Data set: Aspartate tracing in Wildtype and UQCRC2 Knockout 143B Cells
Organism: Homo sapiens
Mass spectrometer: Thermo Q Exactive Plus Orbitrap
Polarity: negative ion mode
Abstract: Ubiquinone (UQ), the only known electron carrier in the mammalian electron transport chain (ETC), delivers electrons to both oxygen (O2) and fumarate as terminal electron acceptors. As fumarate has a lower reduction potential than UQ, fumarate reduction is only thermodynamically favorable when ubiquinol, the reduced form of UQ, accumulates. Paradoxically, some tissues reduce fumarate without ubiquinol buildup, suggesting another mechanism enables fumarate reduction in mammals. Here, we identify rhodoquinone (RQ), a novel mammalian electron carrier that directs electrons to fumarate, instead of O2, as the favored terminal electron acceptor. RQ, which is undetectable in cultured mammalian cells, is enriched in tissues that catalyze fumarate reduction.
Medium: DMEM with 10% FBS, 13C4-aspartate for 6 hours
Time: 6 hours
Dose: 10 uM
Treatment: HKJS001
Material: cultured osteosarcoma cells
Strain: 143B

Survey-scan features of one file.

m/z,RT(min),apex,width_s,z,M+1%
157.129,8.99,6.2e4,14,-,-
331.055,8.99,5.2e4,10,-,-
120.055,8.99,4.9e4,6,-,-
498.133,8.99,4.8e4,11,-,-
162.957,8.99,3.8e4,9,-,-
151.075,8.99,3.7e4,13,-,-
321.086,8.99,2.9e4,24,-,-
511.124,8.99,2.8e4,13,-,-
343.075,8.99,2.8e4,10,-,-
339.016,8.99,6.7e4,7,-,-
407.088,8.99,2.6e4,17,-,-
318.090,8.99,2.3e4,10,-,-
118.032,9.01,1.9e5,16,-,-
187.024,9.01,1.6e5,14,-,-
300.049,9.01,1.3e5,16,-,-
160.060,9.01,1.0e5,13,-,-
183.969,9.01,7.7e4,10,-,-
334.125,9.01,7.0e4,14,1,34
136.036,9.01,6.9e4,7,-,-
126.055,9.01,3.6e4,39,-,-
273.966,9.01,3.3e4,9,-,-
126.091,9.01,3.0e4,6,-,-
488.161,9.01,2.9e4,7,-,-
133.035,9.01,2.6e4,9,-,-
307.114,9.01,2.6e4,9,-,-
111.080,9.01,2.4e4,7,-,-
337.050,9.01,2.4e4,9,1,20
305.078,9.02,1.2e5,7,-,-
518.068,9.02,2.8e4,10,1,29
336.000,9.02,2.5e4,9,-,-
335.003,9.03,1.1e5,7,-,-
137.039,9.03,5.6e4,13,-,-
143.034,9.03,5.1e4,33,-,-
214.070,9.03,5.0e4,14,-,-
315.096,9.03,4.4e4,13,-,-
86.023,9.03,4.4e4,48,-,-
336.998,9.03,4.1e4,9,-,-
484.118,9.03,3.9e4,9,-,-
317.038,9.03,3.3e4,7,-,-
341.011,9.03,3.2e4,7,-,-
272.054,9.03,2.8e4,13,-,-
138.046,9.06,1.1e5,17,-,-
301.052,9.06,8.7e4,8,1,25
427.025,9.06,6.2e4,16,1,29
217.082,9.06,5.6e4,14,-,-
142.086,9.06,5.1e4,34,-,-
99.044,9.06,5.1e4,64,-,-
163.061,9.06,4.7e4,14,-,-
283.257,9.06,4.0e4,7,-,-
305.066,9.06,3.7e4,8,-,-
116.006,9.06,3.7e4,13,-,-
211.968,9.06,3.5e4,16,-,-
210.971,9.06,3.2e4,10,-,-
156.102,9.06,3.1e4,52,-,-
267.072,9.06,3.0e4,10,-,-
319.109,9.06,3.0e4,7,-,-
329.060,9.06,2.9e4,10,-,-
159.029,9.06,2.9e4,16,-,-
362.993,9.06,2.6e4,10,-,-
356.985,9.06,2.3e4,9,-,-
141.091,9.08,2.1e5,125,-,-
125.898,9.08,7.7e4,7,-,-
206.957,9.08,7.6e4,12,-,-
325.998,9.09,2.8e4,10,-,-
474.146,9.09,2.8e4,13,1,23
343.117,9.09,2.7e4,12,-,-
307.036,9.09,2.6e4,12,-,-
303.023,9.09,2.5e4,12,-,-
287.049,9.11,2.1e5,10,1,13
132.055,9.11,2.0e5,7,-,-
191.019,9.11,1.9e5,52,-,-
320.987,9.11,1.4e5,10,-,-
83.024,9.11,9.8e4,10,-,-
133.026,9.11,7.9e4,14,-,-
91.029,9.11,6.1e4,7,-,-
144.073,9.11,3.1e4,41,-,-
291.063,9.11,2.0e5,11,1,6
295.076,9.11,5.2e4,10,-,-
326.996,9.11,4.7e4,10,-,-
325.000,9.13,9.9e4,12,-,-
291.050,9.13,7.3e4,9,-,-
207.955,9.13,7.0e4,16,-,-
157.115,9.13,6.8e4,12,-,-
136.037,9.13,6.4e4,7,-,-
287.037,9.13,5.9e4,11,1,13
100.932,9.13,5.4e4,12,-,-
322.982,9.13,4.7e4,10,-,-
105.018,9.13,4.7e4,59,-,-
143.974,9.13,4.3e4,10,-,-
99.924,9.13,4.1e4,16,-,-
329.014,9.13,3.2e4,9,-,-
321.984,9.13,2.8e4,9,-,-
205.959,9.15,1.5e5,17,-,-
209.973,9.15,8.6e4,17,-,-
115.919,9.15,5.0e4,14,-,-
156.065,9.15,4.8e4,57,-,-
231.955,9.15,4.6e4,11,-,-
153.054,9.15,3.6e4,16,-,-
197.154,9.15,3.6e4,36,-,-
398.985,9.15,3.4e4,10,-,-
176.022,9.15,3.1e4,6,-,-
143.959,9.15,2.6e4,7,-,-
406.001,9.15,2.5e4,14,-,-
248.983,9.15,2.3e4,7,-,-
247.093,9.16,5.1e4,16,-,-
304.060,9.16,4.7e4,15,-,-
365.047,9.16,3.9e4,11,-,-
526.131,9.16,2.5e4,10,-,-
154.011,9.18,1.2e5,14,-,-
80.964,9.18,1.1e5,19,-,-
157.128,9.18,6.3e4,28,-,-
158.024,9.18,5.4e4,17,-,-
137.096,9.18,4.4e4,51,-,-
88.002,9.18,4.2e4,23,-,-
211.133,9.18,4.1e4,55,-,-
109.028,9.18,3.6e4,9,-,-
632.267,9.18,3.5e4,17,-,-
201.149,9.18,2.8e4,10,-,-
250.021,9.18,2.6e4,13,-,-
233.978,9.18,2.6e4,10,-,-
235.968,9.18,2.6e4,11,-,-
186.084,9.18,2.4e4,9,-,-
304.038,9.18,3.0e4,14,-,-
259.022,9.20,1.3e5,10,1,6
614.142,9.20,1.1e5,15,-,-
125.899,9.20,8.3e4,7,-,-
98.965,9.20,4.8e4,26,-,-
123.080,9.20,3.8e4,10,-,-
141.018,9.20,3.8e4,19,-,-
108.020,9.20,3.6e4,7,-,-
127.014,9.20,3.0e4,20,-,-
618.252,9.21,2.7e4,19,1,33
313.044,9.23,1.4e5,13,-,-
192.017,9.23,1.2e5,12,-,-
139.006,9.23,7.9e4,41,-,-
288.005,9.23,4.7e4,13,-,-
604.130,9.23,3.9e4,13,-,-
170.081,9.23,3.6e4,41,-,-
289.994,9.23,3.3e4,7,-,-
421.064,9.23,1.2e5,10,1,10
684.051,9.23,7.4e4,10,1,27
322.044,9.23,7.3e4,14,-,-
517.112,9.23,5.9e4,13,1,17
393.094,9.23,4.2e4,16,-,-
632.099,9.23,3.2e4,9,-,-
323.028,9.25,8.5e4,16,-,-
157.129,9.25,6.5e4,9,-,-
157.115,9.25,6.1e4,10,-,-
231.997,9.25,5.8e4,10,-,-
616.149,9.25,3.9e4,12,-,-
92.024,9.25,3.8e4,7,-,-
176.935,9.25,3.7e4,9,-,-
118.040,9.25,3.6e4,7,-,-
443.046,9.25,3.1e4,12,-,-
126.091,9.25,3.1e4,9,-,-
494.046,9.25,2.9e4,14,-,-
563.067,9.25,2.9e4,14,-,-
817.110,9.25,2.7e4,7,-,-
112.050,9.25,2.5e4,10,-,-
113.034,9.25,2.3e4,7,-,-
119.034,9.25,2.3e4,17,-,-
273.038,9.26,9.3e4,14,-,-
644.029,9.26,3.6e4,19,-,-
80.964,9.28,9.7e4,10,-,-
83.024,9.28,7.4e4,9,-,-
243.098,9.28,6.8e4,19,-,-
839.091,9.28,4.8e4,12,-,-
152.070,9.28,3.3e4,19,-,-
82.040,9.28,3.2e4,10,-,-
302.028,9.28,3.1e4,4,-,-
606.034,9.28,1.0e5,9,-,-
615.144,9.28,2.8e4,16,-,-
460.086,9.28,2.4e4,12,-,-
631.067,9.28,2.3e4,23,1,62
91.029,9.30,4.4e4,7,-,-
105.033,9.30,3.8e4,16,-,-
402.008,9.30,2.7e4,12,-,-
421.116,9.30,2.6e4,14,-,-
483.041,9.30,2.3e4,9,-,-
628.057,9.30,2.0e5,19,1,18
380.026,9.30,6.6e4,9,-,-
232.010,9.32,8.5e4,12,-,-
495.182,9.32,4.2e4,9,1,29
493.026,9.32,2.6e4,10,-,-
186.157,9.32,2.5e4,17,-,-
416.966,9.32,2.4e4,10,-,-
380.944,9.33,1.3e5,9,1,9
617.058,9.33,2.9e4,14,-,-
258.038,9.35,1.6e5,13,-,-
248.957,9.35,8.1e4,8,-,-
133.990,9.35,8.1e4,112,-,-
149.046,9.35,5.5e4,22,-,-
175.024,9.35,4.7e4,15,-,-
178.883,9.35,4.1e4,7,-,-
481.166,9.35,3.2e4,10,1,33
440.911,9.35,3.0e4,7,-,-
126.091,9.35,2.9e4,32,-,-
356.999,9.35,2.4e4,9,-,-
251.003,9.37,5.1e4,12,-,-
346.893,9.37,4.1e4,9,-,-
168.049,9.37,3.4e4,35,-,-
269.915,9.37,3.1e4,10,-,-
317.027,9.37,3.0e4,6,-,-
150.055,9.37,2.8e4,7,-,-
99.018,9.37,2.7e4,7,-,-
143.914,9.37,2.5e4,9,-,-
237.133,9.37,2.5e4,22,-,-
177.039,9.37,2.4e4,12,-,-
174.946,9.40,2.1e5,16,-,-
228.957,9.40,1.9e5,13,-,-
445.122,9.40,5.2e4,8,1,16
511.106,9.40,4.9e4,13,-,-
150.039,9.40,4.4e4,16,-,-
202.071,9.40,3.8e4,19,-,-
109.028,9.40,3.0e4,17,-,-
161.008,9.40,2.9e4,7,-,-
105.934,9.40,2.9e4,26,-,-
324.945,9.40,2.1e5,13,1,11
380.078,9.40,3.7e4,15,-,-
178.959,9.42,5.9e4,15,-,-
360.970,9.42,4.8e4,10,-,-
402.922,9.42,4.0e4,13,-,-
498.057,9.42,3.5e4,13,-,-
137.034,9.42,3.5e4,26,-,-
152.070,9.42,3.2e4,6,-,-
122.984,9.42,2.8e4,7,-,-
250.007,9.42,2.3e4,10,-,-
328.980,9.43,4.2e4,10,-,-
384.912,9.43,2.4e4,13,-,-
88.039,9.44,2.1e5,188,-,-
167.056,9.44,1.2e5,25,-,-
363.098,9.44,6.5e4,13,-,-
399.009,9.44,5.7e4,11,-,-
257.114,9.44,4.7e4,13,-,-
211.170,9.44,3.0e4,13,-,-
253.050,9.45,1.7e5,17,-,-
274.104,9.45,9.1e4,17,-,-
203.066,9.47,7.9e4,25,-,-
136.890,9.47,6.5e4,35,-,-
157.115,9.47,6.4e4,16,-,-
140.070,9.47,5.6e4,44,-,-
108.044,9.47,3.8e4,51,-,-
192.102,9.47,3.7e4,52,-,-
328.046,9.47,3.6e4,19,-,-
108.020,9.47,3.6e4,23,-,-
215.128,9.47,3.5e4,35,-,-
200.941,9.47,3.4e4,7,-,-
93.000,9.47,3.1e4,38,-,-
190.972,9.47,2.8e4,9,-,-
94.036,9.49,2.1e5,23,-,-
74.023,9.49,1.6e5,35,-,-
195.905,9.49,7.8e4,22,-,-
94.992,9.49,3.4e4,33,-,-
132.983,9.49,3.2e4,10,-,-
140.964,9.49,3.2e4,12,-,-
167.042,9.49,3.2e4,13,-,-
186.025,9.49,3.0e4,10,-,-
140.034,9.49,2.6e4,7,-,-
344.032,9.49,2.6e4,16,-,-
236.870,9.49,2.5e4,10,-,-
246.057,9.49,2.3e4,12,-,-
232.924,9.50,4.2e4,12,-,-
229.082,9.52,1.3e5,12,1,13
80.964,9.52,1.0e5,13,-,-
132.055,9.52,8.1e4,9,-,-
90.932,9.52,6.1e4,23,-,-
96.976,9.52,5.4e4,31,-,-
168.026,9.52,5.3e4,19,-,-
297.106,9.52,4.4e4,10,-,-
120.055,9.52,3.6e4,9,-,-
406.902,9.52,3.4e4,10,1,25
234.872,9.52,3.4e4,12,-,-
180.957,9.52,3.0e4,13,-,-
179.055,9.52,2.8e4,12,-,-
198.113,9.52,2.7e4,10,-,-
149.055,9.52,2.4e4,9,-,-
116.933,9.52,2.4e4,13,-,-
159.029,9.52,2.3e4,17,-,-
134.893,9.54,1.7e5,36,-,-
233.077,9.54,1.5e5,17,1,14
74.992,9.54,1.3e5,31,-,-
208.934,9.54,6.8e4,12,-,-
240.870,9.54,4.3e4,14,-,-
173.956,9.54,3.1e4,6,-,-
188.055,9.54,2.9e4,17,-,-
171.040,9.54,2.9e4,12,-,-
237.871,9.54,2.9e4,12,-,-
136.862,9.54,2.8e4,12,-,-
170.832,9.54,2.7e4,9,-,-
350.040,9.54,2.7e4,9,-,-
329.061,9.54,2.6e4,10,-,-
260.088,9.55,9.1e4,14,1,8
154.946,9.57,1.4e5,15,-,-
100.039,9.57,4.0e4,44,-,-
116.034,9.57,3.9e4,45,-,-
82.953,9.57,3.3e4,23,-,-
238.869,9.57,3.3e4,12,-,-
78.965,9.57,3.3e4,31,-,-
149.060,9.57,2.7e4,13,-,-
186.084,9.57,2.5e4,17,-,-
187.106,9.57,2.3e4,7,-,-
112.050,9.57,2.3e4,10,-,-
239.016,9.57,5.6e4,15,-,-
154.997,9.59,7.5e4,9,-,-
117.927,9.59,7.2e4,22,-,-
134.959,9.59,4.3e4,13,-,-
185.056,9.59,4.2e4,16,-,-
77.968,9.59,3.4e4,42,-,-
152.070,9.59,3.1e4,13,-,-
120.044,9.59,3.0e4,12,-,-
119.034,9.59,2.9e4,16,-,-
195.138,9.59,2.4e4,22,-,-
113.034,9.59,2.3e4,10,-,-
347.039,9.59,3.5e4,16,-,-
219.061,9.61,9.2e4,9,-,-
203.019,9.61,7.8e4,32,-,-
157.129,9.61,6.9e4,29,-,-
272.883,9.61,6.6e4,16,-,-
270.968,9.61,5.4e4,13,-,-
306.989,9.61,4.9e4,13,-,-
536.095,9.61,4.2e4,6,1,27
192.910,9.61,3.2e4,12,-,-
127.002,9.61,2.7e4,6,-,-
92.024,9.61,2.4e4,12,-,-
384.966,9.62,4.0e4,6,-,-
189.003,9.64,1.9e5,12,-,-
157.115,9.64,6.4e4,9,-,-
252.924,9.64,5.9e4,6,-,-
312.891,9.64,5.4e4,3,-,-
426.035,9.64,4.8e4,8,-,-
268.916,9.64,4.4e4,6,-,-
135.970,9.64,3.2e4,42,-,-
234.913,9.64,1.2e5,6,-,-
328.937,9.64,7.5e4,6,-,-
386.955,9.64,5.2e4,6,-,-
459.031,9.64,4.9e4,5,-,-
276.895,9.64,3.3e4,8,-,-
348.970,9.64,3.2e4,8,-,-
446.009,9.64,2.7e4,7,-,-
326.934,9.64,2.5e4,6,-,-
284.947,9.64,2.4e4,7,-,-
404.053,9.66,1.1e5,8,1,9
274.872,9.66,7.9e4,6,-,-
125.899,9.66,6.3e4,9,-,-
350.934,9.66,3.4e4,11,-,-
138.979,9.66,3.0e4,15,-,-
109.028,9.66,2.7e4,7,-,-
275.872,9.66,2.3e4,4,-,-
256.909,9.66,2.3e4,4,-,-
314.880,9.67,1.2e5,7,-,-
356.861,9.67,6.8e4,7,-,-
434.851,9.67,5.8e4,10,-,-
555.203,9.67,2.7e4,7,-,-
326.988,9.69,2.0e5,8,1,7
96.959,9.69,1.2e5,12,-,-
133.013,9.69,1.1e5,12,-,-
296.869,9.69,6.2e4,7,-,-
448.911,9.69,3.5e4,12,-,-
165.054,9.69,3.1e4,33,-,-
280.035,9.69,2.9e4,19,-,-
238.898,9.69,2.5e4,12,-,-
198.113,9.69,2.4e4,9,-,-
102.063,9.69,2.3e4,7,-,-
394.846,9.69,7.2e4,8,1,12
376.835,9.69,2.6e4,10,-,-
198.917,9.71,1.6e5,74,-,-
409.145,9.71,9.3e4,38,-,-
139.006,9.71,8.9e4,25,-,-
157.128,9.71,6.6e4,6,-,-
552.802,9.71,6.5e4,14,1,18
110.974,9.71,6.4e4,57,-,-
232.902,9.71,5.6e4,61,-,-
335.878,9.71,5.3e4,7,-,-
454.838,9.71,4.9e4,6,-,-
532.826,9.71,4.5e4,9,-,-
340.203,9.71,4.2e4,60,-,-
434.864,9.71,4.1e4,8,-,-
475.989,9.71,3.9e4,28,-,-
336.875,9.71,3.6e4,10,-,-
255.912,9.71,3.4e4,7,-,-
414.867,9.71,3.4e4,6,-,-
164.115,9.71,3.4e4,49,-,-
474.812,9.72,8.6e4,24,1,16
356.999,9.74,7.9e4,22,1,5
632.781,9.74,3.7e4,8,-,-
181.086,9.74,3.5e4,15,-,-
480.981,9.74,9.6e4,10,1,12
597.911,9.74,2.4e4,20,-,-
348.842,9.74,2.3e4,26,-,-
96.965,9.76,1.5e5,10,-,-
330.879,9.76,6.1e4,27,-,-
414.867,9.76,4.7e4,4,-,-
287.994,9.76,4.4e4,15,-,-
108.020,9.76,4.2e4,16,-,-
322.044,9.76,2.7e4,16,-,-
137.939,9.78,5.8e4,25,-,-
97.972,9.78,4.3e4,9,-,-
132.945,9.78,4.1e4,12,-,-
88.003,9.78,3.7e4,79,-,-
99.018,9.78,2.6e4,19,-,-
